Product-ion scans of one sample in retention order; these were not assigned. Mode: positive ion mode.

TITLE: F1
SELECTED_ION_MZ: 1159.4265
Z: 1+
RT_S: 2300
m/z (Th)	I(rel)
368.1383	999
249.0662	118
369.1433	117
120.0812	63
288.1963	33
105.0341	23
END

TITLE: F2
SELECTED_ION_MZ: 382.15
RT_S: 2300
m/z (Th)	I(rel)
105.0340	999
249.0660	887
134.0602	390
382.1553	147
364.1078	112
250.0694	98
351.1127	50
106.0373	45
338.1284	39
134.0966	27
323.1177	27
106.0656	25
95.0497	22
END

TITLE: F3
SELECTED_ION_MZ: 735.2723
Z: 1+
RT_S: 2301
m/z (Th)	I(rel)
368.1386	999
249.0660	124
369.1426	118
120.0811	92
END

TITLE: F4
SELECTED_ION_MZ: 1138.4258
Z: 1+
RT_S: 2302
m/z (Th)	I(rel)
239.0819	999
120.0449	446
368.1394	210
239.1181	173
146.0240	64
240.0854	59
120.0812	36
369.1425	35
267.1129	32
166.0866	27
END

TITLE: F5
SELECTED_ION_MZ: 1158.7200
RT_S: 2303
m/z (Th)	I(rel)
368.1383	999
288.1962	269
249.0662	100
270.1856	87
373.2125	73
355.2014	73
472.2822	72
120.0812	58
454.2715	52
387.2646	52
369.1431	43
148.0759	38
369.2541	33
129.1026	26
289.1996	24
171.1494	24
415.2603	23
END

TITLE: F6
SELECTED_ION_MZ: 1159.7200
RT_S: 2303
m/z (Th)	I(rel)
368.1379	999
288.1959	199
369.1429	158
249.0660	116
270.1853	66
120.0811	60
355.2013	53
373.2121	52
289.1994	47
472.2814	46
454.2708	36
387.2641	34
105.0339	25
148.0758	24
369.2537	22
129.1025	20
END

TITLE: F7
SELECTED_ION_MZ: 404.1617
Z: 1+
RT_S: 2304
m/z (Th)	I(rel)
239.0817	999
120.0447	767
146.0238	147
240.0852	98
239.1176	39
121.0481	37
120.0811	28
END

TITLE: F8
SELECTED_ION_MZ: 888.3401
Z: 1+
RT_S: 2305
m/z (Th)	I(rel)
368.1394	999
184.1124	149
212.1073	145
369.1426	132
249.0659	100
120.0813	83
210.0915	77
83.0499	45
252.1022	38
521.1420	30
224.1078	26
105.0341	25
435.1353	23
168.0815	22
433.1278	22
182.0970	21
407.1400	20
END

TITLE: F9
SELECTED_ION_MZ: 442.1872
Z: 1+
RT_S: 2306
m/z (Th)	I(rel)
175.1119	999
281.0811	228
309.0759	189
253.0861	188
307.0966	160
331.1327	125
203.0341	117
263.0705	103
293.0810	97
291.0652	91
337.0702	86
275.0705	73
323.0913	71
369.0967	66
265.0863	65
176.1153	61
235.0756	58
237.0911	54
319.0602	47
368.1389	46
319.1329	43
347.1277	35
295.0966	34
393.1332	27
357.1121	24
247.0756	24
325.0705	23
365.1380	22
END

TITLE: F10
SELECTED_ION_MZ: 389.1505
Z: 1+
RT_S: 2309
m/z (Th)	I(rel)
105.0340	999
224.1072	524
158.0603	110
225.1108	46
106.0373	41
258.0402	26
END

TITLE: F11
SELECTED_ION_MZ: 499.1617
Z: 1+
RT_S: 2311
m/z (Th)	I(rel)
173.0963	999
375.1228	175
191.1069	166
393.1336	149
387.1229	138
403.1183	121
174.0996	87
261.0397	51
413.1030	41
376.1263	33
145.0650	28
394.1373	28
388.1261	26
404.1219	25
431.1140	25
331.1328	24
155.0858	22
173.0601	22
343.1328	21
343.0971	20
351.0861	20
329.1167	20
END

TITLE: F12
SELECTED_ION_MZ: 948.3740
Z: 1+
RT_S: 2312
m/z (Th)	I(rel)
449.1509	999
368.1397	353
435.1358	130
453.1450	130
450.1554	128
452.1377	103
503.1980	100
521.2075	71
367.1077	69
407.1401	67
380.1025	61
465.1454	53
448.1666	51
250.0866	50
393.1234	50
381.0872	45
249.0664	44
194.0605	42
208.0760	41
463.1664	36
224.1076	35
434.1276	35
445.1568	34
423.1341	34
394.0949	32
395.1028	32
212.1071	29
369.1421	26
END

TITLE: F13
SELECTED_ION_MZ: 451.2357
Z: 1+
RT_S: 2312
m/z (Th)	I(rel)
134.0967	999
191.0818	168
72.0816	143
163.0868	79
120.0448	73
162.0916	71
281.1288	43
135.1000	38
245.1287	32
152.0709	26
END

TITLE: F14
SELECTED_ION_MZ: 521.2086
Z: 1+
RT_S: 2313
m/z (Th)	I(rel)
184.1125	999
212.1074	711
170.0968	118
213.1109	80
185.1159	75
210.0919	71
182.0968	41
250.0871	41
252.1023	39
435.1349	35
224.1074	34
168.0812	34
83.0499	34
407.1408	31
423.1348	26
69.0707	24
196.1127	23
452.1375	23
308.0918	22
END

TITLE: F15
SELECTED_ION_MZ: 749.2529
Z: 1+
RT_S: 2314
m/z (Th)	I(rel)
368.1394	999
382.1188	514
249.0662	465
105.0340	345
382.1554	142
369.1430	101
120.0812	91
134.0603	72
383.1224	46
364.1083	39
250.0696	35
134.0966	27
338.1286	27
END

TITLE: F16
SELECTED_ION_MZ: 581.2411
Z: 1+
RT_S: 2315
m/z (Th)	I(rel)
449.1508	999
450.1543	178
380.1039	104
435.1345	97
503.1974	83
394.0954	78
381.0870	77
453.1449	74
69.0707	73
407.1398	71
368.1406	61
208.0762	59
210.0557	58
367.1072	57
366.1241	57
85.0404	56
434.1273	53
423.1358	48
452.1375	48
250.0863	44
224.1074	40
184.1123	39
392.1042	39
182.0969	38
194.0606	35
83.0499	34
425.1509	34
448.1671	34
END

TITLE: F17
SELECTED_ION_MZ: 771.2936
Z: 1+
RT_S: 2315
m/z (Th)	I(rel)
239.0819	999
120.0449	356
368.1396	215
369.1429	99
239.1176	61
105.0341	61
175.1120	58
224.1074	58
240.0854	57
146.0238	40
382.1196	32
120.0812	27
249.0662	25
176.1152	22
END

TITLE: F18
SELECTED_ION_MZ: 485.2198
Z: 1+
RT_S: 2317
m/z (Th)	I(rel)
399.1459	999
357.1345	982
244.0721	225
69.0707	171
381.1350	143
400.1494	139
353.1398	120
358.1379	117
198.1281	105
369.1351	93
184.1125	79
425.1976	73
411.1457	57
282.1241	57
130.0654	51
105.0342	37
467.2098	36
173.0964	30
196.1125	28
215.1759	25
142.0866	24
382.1379	22
123.0808	21
226.1231	20
END

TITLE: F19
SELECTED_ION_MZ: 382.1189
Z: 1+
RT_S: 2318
m/z (Th)	I(rel)
105.0340	999
249.0661	918
134.0603	397
382.1187	296
364.1082	117
250.0697	72
351.1126	57
106.0374	39
338.1284	37
134.0967	33
323.1180	30
95.0498	28
106.0657	27
END

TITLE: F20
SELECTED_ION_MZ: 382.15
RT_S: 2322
m/z (Th)	I(rel)
105.0340	999
249.0661	859
134.0603	405
364.1081	113
250.0696	92
382.1553	59
106.0374	48
338.1286	46
95.0497	31
233.0713	21
106.0657	21
365.1124	20
END

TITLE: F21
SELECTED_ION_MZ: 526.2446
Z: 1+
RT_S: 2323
m/z (Th)	I(rel)
175.1120	999
291.0654	711
347.1275	512
319.1329	284
279.0655	230
323.0915	220
285.1125	185
263.0703	137
295.0967	125
251.0705	108
217.0497	94
291.1382	93
173.0964	86
69.0707	79
292.0690	79
176.1153	76
375.1227	75
348.1310	72
331.1329	72
307.0968	65
123.1172	65
309.0757	62
184.1124	61
253.0858	60
379.1541	57
212.1073	54
329.1172	50
281.0809	50
END

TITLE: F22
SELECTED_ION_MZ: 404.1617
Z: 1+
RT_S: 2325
m/z (Th)	I(rel)
239.0817	999
120.0448	699
146.0238	132
240.0852	90
239.1170	36
120.0812	31
176.1154	29
175.1120	28
121.0481	27
166.0865	21
END

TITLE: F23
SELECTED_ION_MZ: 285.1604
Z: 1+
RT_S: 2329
m/z (Th)	I(rel)
226.1228	999
170.0602	792
198.1280	410
158.0602	292
69.0707	153
130.0654	83
227.1263	82
160.9767	57
171.0634	57
221.1901	50
222.9691	45
98.9847	45
95.0861	41
199.1312	40
203.1797	38
63.0005	37
125.0001	35
60.0453	35
229.0976	34
123.0808	32
109.1017	32
120.0446	31
175.0868	28
249.1851	28
97.0654	28
123.1170	27
97.1018	25
267.1960	23
END

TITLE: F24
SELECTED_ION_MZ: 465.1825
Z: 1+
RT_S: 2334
m/z (Th)	I(rel)
210.0763	999
225.0661	489
194.0603	205
351.1126	144
379.1079	108
375.1231	89
69.0707	65
175.1120	52
105.0340	47
396.1110	44
224.1072	40
172.0396	31
363.1118	31
196.1123	29
184.1120	23
210.0562	22
242.1023	20
END

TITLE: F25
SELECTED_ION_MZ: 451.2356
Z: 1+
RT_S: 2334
m/z (Th)	I(rel)
134.0968	999
191.0819	188
72.0816	135
163.0869	71
162.0917	67
120.0449	62
135.1001	57
281.1288	34
97.0654	30
105.0705	29
268.2643	21
END

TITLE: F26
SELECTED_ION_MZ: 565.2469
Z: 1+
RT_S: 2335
m/z (Th)	I(rel)
58.0660	999
194.0604	673
379.1081	559
351.1128	369
396.1112	200
101.0715	197
465.1822	148
208.0761	139
363.1130	135
69.0707	113
380.1114	100
397.1169	92
391.1079	82
437.1514	77
195.0638	70
323.1179	61
436.1430	61
352.1161	60
182.0966	56
409.1201	55
173.0965	54
505.2133	50
423.1348	50
184.1125	48
447.1711	48
170.0605	47
335.1177	45
369.1232	44
END

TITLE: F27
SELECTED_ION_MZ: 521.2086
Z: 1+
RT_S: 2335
m/z (Th)	I(rel)
184.1124	999
212.1073	727
170.0967	106
185.1158	74
213.1108	65
397.0823	59
173.0964	51
191.1069	49
224.1069	48
394.0966	46
208.0762	45
250.0865	42
434.1269	42
407.1388	41
210.0915	38
182.0968	37
423.1361	36
83.0499	33
435.1346	31
395.1039	31
97.0654	30
195.1050	29
69.0707	28
406.1326	27
252.1025	26
196.1122	26
367.1076	25
130.0653	24
END

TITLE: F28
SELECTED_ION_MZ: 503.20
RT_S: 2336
m/z (Th)	I(rel)
208.0760	999
234.0917	396
182.0968	352
224.1074	306
196.1125	260
222.0916	233
407.1400	212
194.0971	198
503.1971	154
250.0871	146
184.1123	142
97.0653	127
173.0964	114
83.0498	108
123.0808	108
406.1313	92
262.0866	90
206.0966	84
447.1349	83
180.0809	80
99.0446	50
120.0447	49
448.1411	49
210.0548	47
113.0599	46
457.1911	46
391.1440	44
389.1286	44
END

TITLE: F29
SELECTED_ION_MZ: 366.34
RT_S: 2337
m/z (Th)	I(rel)
310.0793	999
147.0442	320
309.0761	276
307.2632	268
148.0476	220
311.0820	133
366.3369	72
95.0861	54
81.0706	54
298.0794	51
282.0844	40
161.0235	34
308.2665	33
69.0707	30
109.1016	28
67.0551	27
254.0896	27
133.0286	25
264.0740	25
162.0268	22
END

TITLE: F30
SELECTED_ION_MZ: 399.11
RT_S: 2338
m/z (Th)	I(rel)
105.0341	999
207.0809	144
235.0759	125
106.0375	54
295.0970	52
353.0921	45
120.0449	35
267.1021	34
219.0809	28
95.0499	24
91.0549	24
381.0871	20
END

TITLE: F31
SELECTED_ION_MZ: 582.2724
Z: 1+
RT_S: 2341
m/z (Th)	I(rel)
58.0660	999
379.1080	796
194.0604	642
351.1127	324
465.1820	324
101.0715	252
396.1112	212
208.0760	179
437.1506	130
363.1129	127
397.1180	122
505.2130	117
449.1500	114
69.0707	107
391.1082	107
173.0965	97
436.1428	96
380.1118	87
409.1189	82
447.1710	67
170.0604	67
419.1398	64
450.1541	63
184.1124	61
381.1244	51
369.1229	50
323.1185	49
466.1857	49
END

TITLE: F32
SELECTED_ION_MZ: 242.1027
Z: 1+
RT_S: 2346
m/z (Th)	I(rel)
209.0600	999
210.0634	552
210.0762	406
95.0862	33
211.0666	30
211.0796	28
109.1016	24
81.0707	23
121.1015	21
123.0809	20
END

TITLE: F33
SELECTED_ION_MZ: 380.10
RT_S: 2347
m/z (Th)	I(rel)
249.0662	999
152.0708	538
250.0699	115
380.1034	84
134.0605	51
105.0340	43
352.1074	43
97.0654	41
146.0237	30
99.0445	27
69.0707	23
175.1120	21
END

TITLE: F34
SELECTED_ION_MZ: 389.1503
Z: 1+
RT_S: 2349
m/z (Th)	I(rel)
224.0707	999
120.0811	189
166.0864	113
225.0741	108
105.0339	49
146.0237	27
END

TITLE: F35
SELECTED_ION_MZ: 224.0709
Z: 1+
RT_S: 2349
m/z (Th)	I(rel)
149.0235	999
224.0708	581
150.0268	163
177.0548	116
146.0238	92
105.0340	80
113.9641	24
178.0581	23
141.9587	20
END

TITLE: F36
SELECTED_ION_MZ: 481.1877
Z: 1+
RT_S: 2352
m/z (Th)	I(rel)
407.1140	999
173.0965	747
379.3688	718
367.1193	578
336.3264	495
69.0708	459
70.0660	437
337.0710	409
379.1189	392
445.1659	351
395.1145	300
463.1763	296
425.1244	254
147.0443	251
217.0500	250
311.0556	243
389.1035	211
158.0603	211
116.0711	209
380.3723	202
250.0868	198
403.1190	196
349.0708	196
215.0707	193
361.1070	185
163.0392	178
407.1402	176
393.1347	165
END

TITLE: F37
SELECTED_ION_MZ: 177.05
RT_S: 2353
m/z (Th)	I(rel)
149.0236	999
59.0500	708
121.1015	59
150.0269	48
107.0860	35
95.0861	31
END

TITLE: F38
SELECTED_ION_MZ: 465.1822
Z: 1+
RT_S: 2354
m/z (Th)	I(rel)
210.0765	999
194.0605	721
225.0663	558
351.1128	470
379.1080	403
396.1117	154
69.0708	153
363.1131	103
380.1119	65
195.0640	65
352.1161	63
381.0880	61
465.1824	60
323.1186	59
397.1151	50
170.0606	48
206.0605	44
210.0560	43
369.1241	43
262.0505	42
184.0760	40
375.1232	39
335.1169	39
130.0655	36
175.1122	32
182.0969	32
423.1358	31
172.0397	29
END

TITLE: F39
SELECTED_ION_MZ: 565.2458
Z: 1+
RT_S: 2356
m/z (Th)	I(rel)
58.0660	999
194.0603	696
379.1078	615
351.1126	372
396.1109	198
101.0715	189
465.1820	158
208.0759	135
363.1126	126
69.0707	122
380.1115	114
437.1498	82
391.1082	77
397.1167	72
195.0636	64
436.1426	63
352.1160	60
323.1180	59
409.1190	53
505.2124	51
170.0601	51
262.0502	49
184.1122	48
419.1397	46
369.1231	46
466.1859	44
423.1343	43
335.1178	42
END

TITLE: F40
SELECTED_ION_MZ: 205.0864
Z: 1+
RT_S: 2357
m/z (Th)	I(rel)
149.0236	999
150.0552	300
188.1072	267
57.0708	74
150.0268	44
187.1484	24
109.0652	22
87.0447	21
END

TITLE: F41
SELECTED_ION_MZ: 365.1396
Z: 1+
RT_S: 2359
m/z (Th)	I(rel)
309.0760	999
147.0443	382
310.0794	118
297.0761	56
281.0811	49
307.2633	44
161.0236	43
365.1379	42
88.0764	39
121.0288	33
69.0707	29
253.0861	28
263.0706	27
133.0286	24
97.0654	23
323.0917	21
291.0649	21
END

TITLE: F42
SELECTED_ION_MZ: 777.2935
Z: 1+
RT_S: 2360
m/z (Th)	I(rel)
224.0708	999
166.0865	215
120.0812	142
225.0745	56
105.0340	26
END

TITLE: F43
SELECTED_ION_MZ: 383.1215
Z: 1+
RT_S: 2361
m/z (Th)	I(rel)
105.0340	999
249.0663	752
134.0603	394
250.0697	257
383.1224	141
106.0374	140
364.1082	90
135.0636	65
365.1116	57
95.0498	38
338.1289	35
106.0657	28
339.1323	22
366.1246	22
END

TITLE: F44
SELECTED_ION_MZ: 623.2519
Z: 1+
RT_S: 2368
m/z (Th)	I(rel)
449.1502	999
435.1330	207
450.1544	186
453.1444	178
452.1378	131
463.1666	120
407.1400	113
380.1035	107
434.1262	86
69.0706	82
521.2081	78
393.1232	76
367.1064	74
85.0403	68
503.1976	67
423.1339	66
419.1401	64
182.0967	63
491.1609	62
395.1024	61
371.1028	52
224.1072	51
465.1459	51
366.1238	49
394.1194	48
394.0953	45
409.1552	44
448.1667	42
END

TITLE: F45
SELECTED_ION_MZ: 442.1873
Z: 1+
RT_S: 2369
m/z (Th)	I(rel)
175.1120	999
307.0967	241
331.1328	204
382.3225	95
176.1152	67
275.0705	64
203.0342	64
393.1336	41
281.0809	38
389.1384	37
309.0759	35
263.0705	34
365.1383	33
375.1233	32
293.0812	29
332.1363	29
357.1120	29
347.1273	29
369.0974	27
381.3193	26
253.0862	25
69.0707	24
308.1005	23
363.1596	23
337.0711	22
END

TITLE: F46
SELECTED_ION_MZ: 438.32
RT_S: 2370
m/z (Th)	I(rel)
380.3159	999
225.0660	231
265.2528	135
60.0816	104
70.0659	101
116.0710	82
339.2680	73
367.2632	72
182.0272	56
336.3259	54
97.1018	49
83.0862	48
121.1015	46
95.0861	44
135.1170	43
69.0707	42
247.2423	41
81.0706	39
334.3108	34
226.0694	27
109.1016	26
321.2576	23
282.2794	22
71.0499	21
385.2735	21
111.1173	20
336.1702	20
END

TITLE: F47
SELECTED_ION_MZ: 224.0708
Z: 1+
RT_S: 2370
m/z (Th)	I(rel)
224.0708	999
149.0235	391
146.0238	155
105.0340	115
150.0269	54
177.0548	46
59.0500	11
141.9588	9
178.0583	9
95.0862	8
END

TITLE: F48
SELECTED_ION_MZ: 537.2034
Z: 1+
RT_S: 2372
m/z (Th)	I(rel)
397.0825	999
371.1028	906
381.0871	490
83.0499	438
184.1124	369
238.0865	361
365.0919	360
395.1395	320
383.1022	317
212.1076	305
423.1349	300
355.1072	280
382.0952	274
211.0996	255
449.1502	231
250.0863	216
208.0763	211
354.0995	210
210.0550	205
69.0707	193
183.0682	190
450.1222	188
182.0968	167
222.0914	163
170.0968	150
407.1042	150
196.1128	137
398.0854	136
END

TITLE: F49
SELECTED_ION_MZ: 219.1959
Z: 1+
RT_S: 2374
m/z (Th)	I(rel)
89.0604	999
71.0863	363
57.0708	342
107.0708	290
119.0495	68
83.0863	65
55.0552	49
59.0500	42
101.0967	36
121.1015	33
95.0861	32
159.1170	32
97.0654	31
119.0860	30
123.0808	30
201.1641	29
201.0552	26
90.0637	26
71.0500	24
161.1328	23
81.0706	23
179.1071	23
201.1281	22
109.1017	22
END

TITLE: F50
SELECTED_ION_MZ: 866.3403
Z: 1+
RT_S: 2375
m/z (Th)	I(rel)
175.1120	999
331.1328	222
307.0967	180
393.1337	115
363.1591	79
369.0969	69
203.0341	66
176.1153	53
365.1385	43
389.1389	41
375.1231	39
309.0757	27
347.1275	26
281.0810	24
332.1357	22
349.1432	21
357.1126	20
END

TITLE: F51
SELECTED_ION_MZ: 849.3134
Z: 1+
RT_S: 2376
m/z (Th)	I(rel)
175.1120	999
307.0966	194
331.1326	181
184.0736	77
203.0340	70
393.1337	49
176.1153	42
275.0705	39
389.1387	36
382.1188	34
347.1274	33
309.0759	33
365.1383	33
375.1225	31
105.0340	28
263.0704	27
357.1121	27
281.0812	27
293.0812	26
369.0967	26
319.1329	24
337.0702	24
END

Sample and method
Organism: Aspergillus terreus
Mass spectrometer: Q Exactive
Dataset: FAC-MS A terreus
Tags: FAC-MS
